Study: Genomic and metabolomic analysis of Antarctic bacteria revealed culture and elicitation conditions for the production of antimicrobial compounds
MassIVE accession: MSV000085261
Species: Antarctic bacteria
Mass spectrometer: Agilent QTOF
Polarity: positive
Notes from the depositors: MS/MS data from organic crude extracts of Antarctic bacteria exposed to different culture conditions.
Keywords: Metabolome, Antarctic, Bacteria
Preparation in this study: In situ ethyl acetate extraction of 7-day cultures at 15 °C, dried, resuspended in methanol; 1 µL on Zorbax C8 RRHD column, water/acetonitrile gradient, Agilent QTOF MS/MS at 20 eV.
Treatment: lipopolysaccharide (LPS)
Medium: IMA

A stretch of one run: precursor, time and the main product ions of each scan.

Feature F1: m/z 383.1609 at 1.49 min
311.137:56 254.119:19 247.123:27 206.077:26 181.988:14 179.079:44 171.098:29 167.072:34 166.061:16 161.035:36 130.064:100 122.983:21 109.075:48 106.990:54 98.054:58 79.023:28 67.982:14 55.051:36

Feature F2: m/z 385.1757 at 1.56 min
346.131:62 244.078:31 229.061:25 212.112:21 209.112:74 196.101:43 185.105:100 177.063:46 171.093:86 157.071:21 146.095:55 145.947:36 134.078:21 131.075:44 123.063:54 117.051:56 115.054:42 99.065:90

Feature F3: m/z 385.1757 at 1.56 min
226.051:41 185.060:100 183.039:40 170.056:47 168.037:60 156.044:54 156.027:46 153.024:45 144.041:56 134.046:43 131.031:63 128.029:42 120.048:52 109.050:55 92.030:47 83.932:60 55.917:44 53.024:52

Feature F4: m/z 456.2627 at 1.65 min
338.121:37 337.116:40 311.102:60 310.096:96 308.088:27 297.103:29 296.097:90 295.085:80 294.074:44 293.073:53 206.067:36 205.063:81 204.058:100 196.070:25 192.056:50 131.053:26 130.050:69 107.049:61

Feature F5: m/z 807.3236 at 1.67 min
532.139:11 445.118:25 367.090:25 359.086:66 299.075:13 297.973:7 284.077:8 282.069:23 281.067:100 273.060:55 267.059:6 213.047:37 195.039:91 185.994:7 149.981:9 140.044:8 109.015:7 100.060:6

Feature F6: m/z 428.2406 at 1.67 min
266.086:18 254.119:20 252.067:18 242.994:17 241.111:17 240.110:80 238.095:36 226.098:28 225.090:100 224.079:72 211.073:24 210.063:55 196.092:25 182.075:39 167.055:25 81.047:19 79.044:18 55.047:36

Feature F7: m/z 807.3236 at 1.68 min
453.131:9 445.110:19 367.100:26 360.095:13 359.092:47 328.149:8 299.074:17 282.065:18 281.068:100 274.065:10 273.063:60 214.049:11 213.049:10 195.042:61 179.024:12 177.104:11 140.054:17 115.025:8

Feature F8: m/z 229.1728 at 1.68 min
131.054:16 93.059:11 88.011:93 84.079:18 77.029:38 76.022:12 72.990:92 71.980:16 69.051:15 67.035:13 66.026:19 63.015:15 59.985:15 56.044:29 56.030:26 55.048:100 53.033:18 52.009:12

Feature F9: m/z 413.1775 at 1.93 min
294.050:35 235.102:35 140.055:45 137.004:47 134.081:69 109.050:57 93.056:49 91.046:41 77.029:37 71.005:100 69.061:60 68.988:48 65.032:62 57.026:47 55.050:35 55.010:99 51.025:65 51.014:40

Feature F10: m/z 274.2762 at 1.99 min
221.806:18 106.072:10 71.059:13 70.057:100 68.040:5 58.058:8 57.064:27 56.935:4 55.048:18 55.036:22

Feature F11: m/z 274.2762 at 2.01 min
147.081:17 140.029:22 88.064:27 70.054:11 69.044:20 58.059:47 55.035:100 53.032:30 51.017:24

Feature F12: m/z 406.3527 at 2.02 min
169.053:3 114.084:4 100.067:3 93.062:6 88.065:7 86.046:5 85.069:5 84.071:9 83.063:6 82.052:6 70.057:100 68.046:3 60.038:6 58.060:23 57.063:49 56.043:7 55.047:6 53.036:3

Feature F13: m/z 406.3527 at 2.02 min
120.067:3 88.064:6 87.034:6 84.071:16 83.073:3 72.070:5 72.039:3 71.076:2 71.061:5 70.057:100 68.043:7 62.078:4 58.058:18 57.063:44 56.045:3 55.047:8

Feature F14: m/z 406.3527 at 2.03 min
102.079:8 100.061:5 95.070:3 91.048:9 88.064:4 86.089:6 85.076:4 84.073:7 74.049:25 72.070:22 71.060:9 70.057:100 68.039:21 58.055:16 57.065:59 56.043:3 55.047:17 55.034:14

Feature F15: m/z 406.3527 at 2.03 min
187.073:2 163.081:3 114.079:5 86.086:4 72.072:19 71.062:4 70.058:100 69.063:11 58.063:8 57.063:61

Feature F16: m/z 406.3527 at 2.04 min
345.089:5 237.112:4 102.079:9 96.035:6 88.063:13 86.087:3 84.068:15 71.059:3 70.057:100 60.041:3 58.063:22 57.064:48 56.042:10 55.047:5

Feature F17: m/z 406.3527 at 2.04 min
332.252:3 132.085:3 126.111:10 110.047:6 102.078:8 100.060:3 96.068:5 92.038:5 89.073:3 88.065:6 79.042:3 72.072:14 70.058:100 67.049:5 58.058:12 57.063:44 56.044:5 55.047:5

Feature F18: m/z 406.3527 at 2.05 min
173.079:6 171.068:6 141.047:6 106.051:6 102.054:8 96.054:7 88.067:20 84.071:7 72.071:7 71.074:10 71.061:12 70.057:100 68.040:39 58.059:19 57.064:79 56.042:21 55.047:11 55.034:15

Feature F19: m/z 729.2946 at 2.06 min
635.224:9 453.128:6 385.098:5 368.095:4 367.091:13 299.077:4 282.069:21 281.066:100 213.048:23 196.043:24 195.041:75 169.017:13 129.024:2 127.020:3 109.015:4 69.025:15

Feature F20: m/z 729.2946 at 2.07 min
368.094:8 367.089:19 343.078:6 299.079:16 284.073:7 282.073:19 281.066:96 267.061:7 251.080:8 213.048:17 196.040:13 195.038:100 169.081:13 136.913:12 127.069:8 127.018:7 109.012:9 69.023:8

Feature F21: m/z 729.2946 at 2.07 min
385.103:16 367.103:11 301.093:5 299.100:9 299.076:8 282.076:20 281.070:100 213.055:26 197.026:5 196.046:7 195.042:97 177.030:10 169.023:6 136.050:12 82.984:5 69.022:5 59.042:13 57.024:13

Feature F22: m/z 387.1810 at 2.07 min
106.061:10 105.059:100 103.043:29 91.046:6 80.049:3 79.046:39 78.033:2 77.030:42 65.032:3

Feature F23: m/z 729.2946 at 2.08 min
454.122:5 368.102:11 367.090:19 325.110:3 300.071:7 299.087:19 282.070:10 281.067:100 265.070:14 250.073:5 214.051:4 213.052:15 196.043:26 195.041:89 169.030:4 127.017:12 109.010:10 70.027:17

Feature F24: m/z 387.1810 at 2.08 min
106.062:9 105.059:100 104.046:5 103.041:14 91.043:9 80.049:2 79.046:42 78.036:3 77.030:52 51.019:7

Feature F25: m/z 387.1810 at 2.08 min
106.060:5 105.058:100 104.046:3 103.043:20 93.058:3 91.042:4 80.050:4 79.045:35 77.030:35 51.017:5

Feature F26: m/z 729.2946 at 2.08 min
368.094:12 367.095:10 299.071:17 283.070:13 282.069:10 281.066:64 222.062:10 214.068:7 213.052:13 196.040:7 195.041:100 136.045:6 127.023:10 109.011:22 106.050:8 87.030:13 82.052:11 69.025:14

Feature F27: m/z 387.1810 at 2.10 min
218.058:2 106.059:14 105.058:100 104.047:3 103.043:21 93.056:2 91.043:13 80.038:3 79.044:40 78.031:3 77.030:54 65.031:2 51.017:9

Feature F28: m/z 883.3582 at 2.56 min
626.362:2 625.345:6 540.293:3 539.288:8 454.248:5 453.247:12 368.197:12 367.196:37 283.146:3 282.148:12 281.145:100 196.096:8 195.093:56 109.042:2

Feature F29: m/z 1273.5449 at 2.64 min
1273.537:19 911.378:19 739.304:17 729.289:17 653.266:23 625.238:43 567.236:23 557.208:17 539.209:34 481.202:29 453.172:55 395.167:15 368.138:16 367.132:100 309.131:17 282.103:18 281.095:92 195.063:25

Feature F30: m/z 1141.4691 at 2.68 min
1141.459:12 798.317:5 797.308:14 712.280:12 711.277:26 627.244:5 626.247:12 625.244:29 540.207:21 539.207:66 455.175:5 454.175:19 453.170:94 368.134:15 367.135:88 282.099:11 281.099:100 195.061:33
